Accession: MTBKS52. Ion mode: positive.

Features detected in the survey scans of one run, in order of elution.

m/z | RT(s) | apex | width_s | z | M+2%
281.045 | 171 | 3.0e0 | 4 | - | -
113.965 | 172 | 5.2e1 | 8 | - | -
143.963 | 173 | 1.2e1 | 11 | - | -
101.047 | 174 | 5.1e0 | 2 | - | -
111.963 | 174 | 4.1e0 | 3 | - | -
112.960 | 174 | 1.0e1 | 6 | - | -
172.002 | 174 | 7.7e0 | 6 | - | -
169.992 | 175 | 1.2e1 | 5 | - | -
116.063 | 176 | 5.1e0 | 3 | - | -
686.306 | 176 | 3.0e0 | 4 | - | -
319.144 | 176 | 9.5e1 | 3 | - | -
135.105 | 176 | 4.6e1 | 2 | - | -
168.063 | 176 | 2.1e1 | 3 | - | -
328.192 | 176 | 2.1e1 | 4 | - | -
359.236 | 176 | 1.0e1 | 4 | - | -
130.056 | 177 | 4.1e0 | 5 | - | -
236.934 | 177 | 4.1e0 | 3 | - | -
119.059 | 178 | 5.1e0 | 6 | - | -
459.165 | 178 | 2.0e0 | 5 | - | -
141.963 | 178 | 4.2e1 | 5 | - | -
124.963 | 179 | 2.0e0 | 7 | - | -
115.967 | 179 | 1.3e1 | 3 | - | -
126.951 | 179 | 7.1e0 | 3 | - | -
142.960 | 180 | 9.0e0 | 5 | - | -
466.124 | 180 | 2.0e0 | 4 | - | -
407.220 | 181 | 3.0e0 | 4 | - | -
128.954 | 182 | 4.9e1 | 26 | - | -
158.971 | 182 | 8.5e1 | 4 | - | -
114.077 | 182 | 1.4e1 | 12 | - | -
111.023 | 183 | 3.0e1 | 12 | - | -
143.051 | 183 | 4.1e0 | 5 | - | -
159.966 | 184 | 7.1e0 | 4 | - | -
187.135 | 184 | 3.0e0 | 5 | - | -
113.007 | 184 | 2.0e0 | 3 | - | -
131.972 | 185 | 5.1e0 | 5 | - | -
110.014 | 186 | 1.2e1 | 5 | - | -
116.089 | 186 | 6.1e0 | 3 | - | -
637.284 | 186 | 3.0e0 | 4 | - | -
249.060 | 186 | 2.0e0 | 4 | - | -
391.175 | 186 | 3.0e0 | 3 | - | -
229.161 | 187 | 4.3e1 | 6 | - | -
155.006 | 187 | 1.2e1 | 7 | - | -
127.045 | 187 | 9.1e0 | 3 | - | -
465.228 | 187 | 3.0e0 | 3 | - | -
460.285 | 187 | 3.0e0 | 5 | - | -
449.206 | 188 | 9.3e1 | 3 | - | -
115.970 | 188 | 1.0e1 | 6 | - | -
128.037 | 189 | 4.1e0 | 5 | - | -
297.095 | 189 | 3.0e0 | 2 | - | -
141.967 | 191 | 4.8e1 | 10 | - | -
157.043 | 191 | 6.1e0 | 3 | - | -
189.080 | 191 | 8.5e1 | 2 | - | -
171.987 | 191 | 6.6e0 | 5 | - | -
111.021 | 192 | 2.8e1 | 5 | - | -
175.051 | 192 | 3.0e0 | 4 | - | -
112.026 | 192 | 1.4e1 | 4 | - | -
127.048 | 192 | 3.0e0 | 5 | - | -
307.173 | 193 | 5.6e1 | 3 | - | -
112.517 | 193 | 3.0e0 | 7 | - | -
407.141 | 193 | 9.1e0 | 3 | - | -
186.964 | 194 | 2.7e1 | 3 | - | -
158.010 | 194 | 8.1e0 | 10 | - | -
114.972 | 196 | 1.3e1 | 4 | - | -
100.509 | 196 | 6.1e0 | 4 | - | -
158.968 | 197 | 9.5e1 | 10 | - | -
130.010 | 197 | 3.1e0 | 4 | - | -
403.192 | 198 | 2.0e0 | 4 | - | -
155.001 | 199 | 1.0e1 | 4 | - | -
110.026 | 199 | 9.1e0 | 3 | - | -
130.970 | 200 | 5.4e1 | 28 | - | -
112.024 | 200 | 1.2e1 | 3 | - | -
156.982 | 200 | 7.5e0 | 5 | - | -
231.170 | 200 | 7.9e1 | 3 | - | -
114.968 | 200 | 1.2e1 | 3 | - | -
573.253 | 201 | 1.5e1 | 2 | - | -
159.974 | 202 | 7.3e0 | 3 | - | -
145.936 | 203 | 1.1e1 | 6 | - | -
185.056 | 203 | 3.0e0 | 3 | - | -
163.111 | 203 | 9.1e0 | 7 | - | -
347.143 | 203 | 3.0e0 | 4 | - | -
100.511 | 204 | 7.1e0 | 4 | - | -
568.127 | 204 | 1.1e1 | 3 | - | -
128.956 | 205 | 5.9e1 | 5 | - | -
110.020 | 206 | 1.4e1 | 4 | - | -
147.058 | 206 | 1.3e1 | 5 | - | -
139.026 | 206 | 1.2e1 | 5 | - | -
101.045 | 208 | 3.0e0 | 6 | - | -
111.025 | 208 | 3.1e1 | 4 | - | -
141.964 | 209 | 5.2e1 | 19 | - | -
159.965 | 210 | 1.4e1 | 6 | - | -
172.007 | 211 | 1.1e1 | 4 | - | -
334.030 | 213 | 4.7e1 | 3 | - | -
117.094 | 214 | 2.7e1 | 3 | - | -
112.964 | 214 | 9.1e0 | 3 | - | -
116.076 | 214 | 4.1e0 | 6 | - | -
111.023 | 215 | 3.6e1 | 7 | - | -
182.977 | 215 | 1.3e1 | 7 | - | -
159.960 | 215 | 8.1e0 | 3 | - | -
691.088 | 215 | 6.1e0 | 4 | - | -
457.103 | 216 | 2.4e1 | 6 | - | -
579.132 | 216 | 3.7e1 | 4 | - | -
101.044 | 216 | 5.1e0 | 5 | - | -
114.073 | 217 | 8.7e0 | 6 | - | -
112.012 | 217 | 1.8e1 | 4 | - | -
114.974 | 218 | 1.4e1 | 3 | - | -
368.102 | 219 | 1.1e1 | 2 | - | -
149.032 | 219 | 8.9e0 | 3 | - | -
100.507 | 219 | 8.1e0 | 4 | - | -
125.978 | 219 | 7.1e0 | 3 | - | -
576.077 | 219 | 3.0e0 | 3 | - | -
128.955 | 219 | 6.3e1 | 17 | - | -
347.090 | 219 | 4.1e0 | 4 | - | -
130.971 | 220 | 5.8e1 | 9 | - | -
114.067 | 220 | 6.4e0 | 4 | - | -
111.982 | 221 | 1.7e1 | 7 | - | -
111.024 | 221 | 3.0e1 | 3 | - | -
139.030 | 221 | 9.2e0 | 3 | - | -
611.194 | 222 | 1.4e1 | 4 | - | -
113.967 | 222 | 6.2e1 | 56 | - | -
667.829 | 223 | 7.1e0 | 4 | - | -
114.972 | 224 | 1.2e1 | 7 | - | -
114.078 | 225 | 1.4e1 | 3 | - | -
141.965 | 226 | 5.3e1 | 3 | - | -
112.019 | 226 | 1.7e1 | 5 | - | -
111.024 | 227 | 3.3e1 | 4 | - | -
145.933 | 227 | 1.1e1 | 6 | - | -
451.115 | 227 | 2.2e1 | 5 | - | -
682.059 | 228 | 8.3e0 | 6 | - | -
406.174 | 228 | 8.6e1 | 6 | - | -
117.944 | 229 | 1.4e1 | 4 | - | -
177.056 | 229 | 1.3e1 | 4 | - | -
141.965 | 230 | 4.5e1 | 4 | - | -
112.961 | 230 | 1.4e1 | 5 | - | -
169.981 | 230 | 1.4e1 | 5 | - | -
102.095 | 231 | 1.1e1 | 3 | - | -
110.024 | 231 | 1.0e1 | 7 | - | -
613.151 | 231 | 8.4e1 | 5 | - | -
184.966 | 231 | 6.1e0 | 5 | - | -
725.067 | 231 | 5.1e0 | 5 | - | -
579.114 | 232 | 3.4e1 | 4 | - | -
113.971 | 232 | 5.1e1 | 3 | - | -
341.150 | 232 | 3.0e1 | 5 | - | -
625.167 | 233 | 4.9e1 | 4 | - | -
618.072 | 233 | 3.0e1 | 4 | - | -
112.019 | 233 | 1.1e1 | 3 | - | -
177.065 | 234 | 7.1e0 | 4 | - | -
649.121 | 235 | 3.0e1 | 3 | - | -
662.063 | 236 | 2.2e1 | 4 | - | -
666.069 | 236 | 5.3e1 | 4 | - | -
112.965 | 236 | 1.5e1 | 5 | - | -
100.507 | 237 | 7.1e0 | 4 | - | -
114.969 | 238 | 7.1e0 | 5 | - | -
141.965 | 238 | 4.1e1 | 7 | - | -
581.161 | 239 | 9.0e1 | 3 | - | -
130.970 | 239 | 5.8e1 | 13 | - | -
566.792 | 240 | 6.1e0 | 4 | - | -
112.013 | 241 | 1.7e1 | 4 | - | -
610.282 | 242 | 2.0e1 | 3 | - | -
102.095 | 242 | 8.1e0 | 5 | - | -
113.967 | 243 | 5.4e1 | 13 | - | -
547.117 | 243 | 2.2e1 | 2 | - | -
957.185 | 244 | 1.8e1 | 3 | - | -
141.962 | 245 | 4.4e1 | 6 | - | -
1066.164 | 245 | 7.1e0 | 4 | - | -
787.241 | 245 | 9.0e1 | 3 | - | -
788.227 | 246 | 1.9e1 | 5 | - | -
100.507 | 246 | 8.8e0 | 4 | - | -
241.895 | 247 | 3.0e0 | 4 | - | -
115.961 | 248 | 1.2e1 | 5 | - | -
774.198 | 249 | 2.2e1 | 4 | - | -
114.077 | 249 | 1.3e1 | 3 | - | -
664.079 | 250 | 3.2e1 | 4 | - | -
112.956 | 250 | 9.1e0 | 6 | - | -
209.121 | 250 | 6.1e0 | 3 | - | -
130.971 | 250 | 5.6e1 | 15 | - | -
159.967 | 251 | 9.3e0 | 3 | - | -
111.022 | 251 | 4.4e1 | 16 | - | -
171.993 | 251 | 7.1e0 | 4 | - | -
757.246 | 252 | 2.8e1 | 3 | - | -
110.020 | 252 | 1.2e1 | 9 | - | -
145.947 | 252 | 6.1e0 | 3 | - | -
203.044 | 252 | 3.0e0 | 4 | - | -
141.966 | 252 | 4.1e1 | 3 | - | -
112.015 | 252 | 1.7e1 | 4 | - | -
100.513 | 252 | 9.4e0 | 5 | - | -
139.992 | 253 | 6.7e0 | 5 | - | -
182.980 | 254 | 8.1e0 | 6 | - | -
128.954 | 254 | 4.7e1 | 14 | - | -
111.983 | 254 | 1.7e1 | 8 | - | -
117.967 | 255 | 6.1e0 | 4 | - | -
113.965 | 255 | 6.6e1 | 6 | - | -
115.970 | 255 | 1.9e1 | 3 | - | -
653.094 | 257 | 2.9e1 | 3 | - | -
1214.347 | 257 | 1.9e1 | 4 | - | -
693.078 | 257 | 5.1e0 | 4 | - | -
528.051 | 258 | 9.8e0 | 5 | - | -
567.099 | 258 | 5.7e0 | 3 | - | -
113.969 | 260 | 6.0e1 | 3 | - | -
128.956 | 261 | 5.1e1 | 3 | - | -
112.020 | 261 | 1.5e1 | 4 | - | -
130.972 | 261 | 6.3e1 | 4 | - | -
115.968 | 261 | 1.5e1 | 3 | - | -
111.980 | 261 | 1.3e1 | 5 | - | -
110.016 | 262 | 1.1e1 | 4 | - | -
197.086 | 263 | 3.9e1 | 4 | - | -
147.049 | 263 | 2.9e1 | 2 | - | -
810.113 | 263 | 5.8e1 | 3 | - | -
115.985 | 264 | 9.5e0 | 5 | - | -
809.209 | 265 | 3.7e1 | 4 | - | -
1200.317 | 265 | 4.1e0 | 3 | - | -
648.165 | 265 | 7.0e1 | 3 | - | -
681.127 | 266 | 8.5e1 | 4 | - | -
517.083 | 266 | 5.1e0 | 7 | - | -
128.960 | 267 | 5.1e1 | 4 | - | -
596.184 | 267 | 3.6e1 | 3 | - | -
110.015 | 267 | 1.3e1 | 4 | - | -
154.998 | 269 | 1.6e1 | 4 | - | -
611.225 | 269 | 1.0e1 | 5 | - | -
114.977 | 270 | 1.3e1 | 4 | - | -
147.064 | 270 | 3.0e0 | 4 | - | -
113.968 | 271 | 6.3e1 | 9 | - | -
593.130 | 271 | 9.1e0 | 2 | - | -
128.956 | 271 | 5.3e1 | 5 | - | -
279.179 | 271 | 5.1e1 | 3 | - | -
186.961 | 272 | 4.5e1 | 3 | - | -
141.966 | 272 | 5.5e1 | 9 | - | -
738.122 | 273 | 3.0e0 | 3 | - | -
145.930 | 274 | 1.1e1 | 8 | - | -
184.984 | 274 | 7.1e0 | 4 | - | -
787.214 | 275 | 6.6e1 | 5 | - | -
141.960 | 275 | 4.6e1 | 5 | - | -
112.026 | 275 | 1.2e1 | 5 | - | -
114.074 | 276 | 9.1e0 | 6 | - | -
128.955 | 276 | 5.9e1 | 3 | - | -
130.968 | 277 | 5.5e1 | 9 | - | -
581.164 | 277 | 7.4e1 | 2 | - | -
110.021 | 277 | 1.3e1 | 3 | - | -
363.151 | 278 | 2.4e1 | 3 | - | -
115.964 | 278 | 1.8e1 | 5 | - | -
139.028 | 278 | 9.1e0 | 4 | - | -
102.088 | 278 | 9.0e0 | 4 | - | -
520.201 | 279 | 9.4e1 | 3 | - | -
539.231 | 279 | 4.2e1 | 3 | - | -
153.021 | 279 | 1.1e1 | 3 | - | -
358.148 | 279 | 9.1e1 | 3 | - | -
595.170 | 279 | 4.7e1 | 3 | - | -
137.063 | 279 | 4.1e1 | 2 | - | -
342.130 | 279 | 2.4e1 | 2 | - | -
559.193 | 279 | 2.1e1 | 4 | - | -
556.129 | 279 | 1.2e1 | 5 | - | -
788.230 | 280 | 4.7e1 | 2 | - | -
100.509 | 281 | 8.1e0 | 6 | - | -
670.128 | 281 | 7.1e0 | 2 | - | -
128.958 | 282 | 6.3e1 | 11 | - | -
115.973 | 282 | 1.9e1 | 4 | - | -
112.962 | 282 | 1.8e1 | 7 | - | -
585.281 | 282 | 5.1e0 | 5 | - | -
557.192 | 283 | 1.0e1 | 3 | - | -
316.073 | 284 | 6.1e0 | 4 | - | -
789.170 | 284 | 3.0e0 | 4 | - | -
102.089 | 285 | 7.1e0 | 5 | - | -
111.986 | 286 | 1.9e1 | 4 | - | -
594.297 | 286 | 5.1e0 | 3 | - | -
128.955 | 287 | 5.4e1 | 7 | - | -
112.017 | 287 | 1.9e1 | 6 | - | -
100.510 | 287 | 1.0e1 | 8 | - | -
756.412 | 287 | 5.1e0 | 4 | - | -
114.083 | 287 | 6.4e0 | 5 | - | -
130.972 | 288 | 6.1e1 | 9 | - | -
158.007 | 288 | 8.1e0 | 5 | - | -
241.892 | 289 | 1.2e1 | 3 | - | -
111.021 | 289 | 5.3e1 | 27 | - | -
141.967 | 289 | 5.0e1 | 3 | - | -
595.170 | 289 | 4.2e1 | 6 | - | -
207.074 | 289 | 2.6e1 | 2 | - | -
139.995 | 290 | 6.1e0 | 6 | - | -
803.889 | 290 | 2.2e1 | 4 | - | -
823.214 | 291 | 9.1e1 | 3 | - | -
855.151 | 291 | 6.8e1 | 3 | - | -
177.061 | 292 | 8.5e1 | 3 | 1 | -
115.972 | 293 | 9.2e0 | 4 | - | -
830.200 | 293 | 5.3e0 | 4 | - | -
139.978 | 294 | 7.1e0 | 3 | - | -
113.967 | 295 | 6.5e1 | 38 | - | -
157.036 | 295 | 4.9e0 | 4 | - | -
111.987 | 296 | 2.6e1 | 10 | - | -
301.087 | 296 | 2.4e1 | 3 | - | -
111.023 | 296 | 5.2e1 | 4 | - | -
678.189 | 297 | 9.1e0 | 3 | - | -
156.000 | 297 | 4.8e0 | 4 | - | -
110.018 | 297 | 2.2e1 | 12 | - | -
112.963 | 297 | 1.6e1 | 5 | - | -
331.153 | 297 | 1.2e1 | 4 | - | -
186.964 | 299 | 4.4e1 | 4 | - | -
141.960 | 299 | 5.5e1 | 5 | - | -
114.972 | 299 | 1.1e1 | 3 | - | -
102.021 | 299 | 9.0e0 | 4 | - | -
729.349 | 299 | 3.0e0 | 5 | - | -
115.973 | 300 | 1.2e1 | 5 | - | -
113.963 | 301 | 6.1e1 | 4 | - | -
154.992 | 301 | 1.6e1 | 3 | - | -
510.243 | 301 | 2.8e1 | 3 | - | -
171.152 | 302 | 5.1e0 | 4 | - | -
642.209 | 302 | 3.8e1 | 3 | - | -
169.983 | 302 | 1.6e1 | 7 | - | -
343.154 | 304 | 5.1e0 | 3 | - | -
201.000 | 304 | 4.1e0 | 5 | - | -
139.028 | 305 | 1.1e1 | 4 | - | -
130.968 | 305 | 6.9e1 | 8 | - | -
128.954 | 305 | 6.8e1 | 8 | - | -
154.992 | 306 | 1.5e1 | 2 | - | -
318.047 | 307 | 1.2e1 | 5 | - | -
595.179 | 307 | 8.1e1 | 3 | - | -
113.967 | 308 | 7.0e1 | 16 | - | -
787.217 | 308 | 9.0e1 | 3 | - | -
317.030 | 308 | 5.4e1 | 4 | - | -
139.025 | 308 | 1.5e1 | 3 | - | -
331.083 | 308 | 8.1e0 | 4 | - | -
801.235 | 309 | 8.8e1 | 4 | - | -
114.081 | 309 | 1.1e1 | 5 | - | -
114.967 | 310 | 1.0e1 | 3 | - | -
641.264 | 310 | 3.9e0 | 5 | - | -
128.958 | 311 | 5.5e1 | 7 | - | -
297.226 | 311 | 1.4e1 | 5 | - | -
141.965 | 312 | 6.6e1 | 21 | - | -
503.196 | 313 | 4.9e1 | 4 | - | -
354.091 | 314 | 4.3e1 | 2 | - | -
126.953 | 315 | 5.3e0 | 7 | - | -
130.973 | 315 | 5.9e1 | 5 | - | -
550.255 | 315 | 1.4e1 | 3 | - | -
142.993 | 315 | 5.1e0 | 5 | - | -
149.027 | 316 | 1.8e1 | 3 | - | -
1530.289 | 317 | 6.5e1 | 3 | 1 | -
495.990 | 317 | 2.0e1 | 5 | - | -
1007.267 | 318 | 5.0e1 | 4 | - | -
758.225 | 319 | 2.4e1 | 5 | - | -
110.013 | 319 | 1.1e1 | 5 | - | -
128.954 | 319 | 6.4e1 | 9 | - | -
141.964 | 319 | 5.0e1 | 6 | - | -
111.985 | 322 | 2.0e1 | 3 | - | -
169.979 | 323 | 2.1e1 | 5 | - | -
110.017 | 323 | 1.9e1 | 3 | - | -
114.967 | 324 | 1.1e1 | 5 | - | -
130.971 | 324 | 7.4e1 | 11 | - | -
520.241 | 324 | 2.7e1 | 5 | - | -
209.107 | 324 | 3.0e0 | 3 | - | -
128.952 | 326 | 7.3e1 | 7 | - | -
142.974 | 328 | 5.1e0 | 4 | - | -
102.030 | 328 | 4.4e0 | 4 | - | -
491.109 | 328 | 2.4e1 | 4 | - | -
661.208 | 328 | 5.1e0 | 4 | - | -
111.021 | 329 | 6.2e1 | 13 | - | -
111.986 | 329 | 2.2e1 | 4 | - | -
156.991 | 329 | 1.0e1 | 5 | - | -
171.995 | 330 | 1.5e1 | 5 | - | -
437.182 | 330 | 8.4e0 | 3 | - | -
682.245 | 330 | 5.1e0 | 4 | - | -
745.213 | 331 | 6.1e1 | 5 | - | -
772.210 | 331 | 3.0e1 | 4 | - | -
759.212 | 331 | 4.4e1 | 5 | - | -
759.176 | 332 | 2.0e1 | 5 | - | -
303.893 | 332 | 5.1e0 | 4 | - | -
115.971 | 333 | 2.0e1 | 4 | - | -
159.981 | 333 | 9.8e0 | 6 | - | -
801.234 | 334 | 9.2e1 | 3 | - | -
127.038 | 334 | 6.1e0 | 8 | - | -
184.979 | 334 | 1.2e1 | 6 | - | -
145.940 | 335 | 1.7e1 | 4 | - | -
141.965 | 335 | 6.7e1 | 12 | - | -
117.972 | 335 | 7.1e0 | 3 | - | -
128.953 | 336 | 7.1e1 | 6 | - | -
182.993 | 336 | 1.4e1 | 4 | - | -
110.020 | 336 | 2.5e1 | 12 | - | -
659.208 | 337 | 8.8e1 | 4 | - | -
111.021 | 338 | 7.1e1 | 21 | - | -
130.973 | 338 | 7.0e1 | 5 | - | -
719.216 | 339 | 4.9e1 | 4 | 1 | -
241.891 | 339 | 8.1e0 | 4 | - | -
800.201 | 339 | 4.1e0 | 5 | - | -
130.969 | 341 | 7.2e1 | 8 | - | -
803.218 | 341 | 2.1e1 | 4 | - | -
567.185 | 341 | 4.7e1 | 4 | - | -
111.518 | 341 | 8.4e0 | 3 | - | -
112.522 | 341 | 8.1e0 | 4 | - | -
165.993 | 342 | 7.1e0 | 4 | - | -
167.987 | 342 | 4.1e0 | 2 | - | -
711.216 | 342 | 2.4e1 | 5 | - | -
142.974 | 342 | 9.1e0 | 5 | - | -
128.958 | 344 | 7.7e1 | 6 | - | -
171.156 | 344 | 6.1e0 | 4 | - | -
213.147 | 346 | 3.4e1 | 3 | - | -
171.995 | 346 | 1.7e1 | 4 | - | -
115.963 | 346 | 1.7e1 | 5 | - | -
117.934 | 346 | 6.0e0 | 6 | - | -
114.973 | 347 | 1.5e1 | 9 | - | -
130.972 | 348 | 7.6e1 | 20 | - | -
126.960 | 348 | 9.1e0 | 4 | - | -
111.981 | 349 | 2.9e1 | 9 | - | -
236.167 | 349 | 8.1e0 | 5 | - | -
115.967 | 350 | 2.1e1 | 5 | - | -
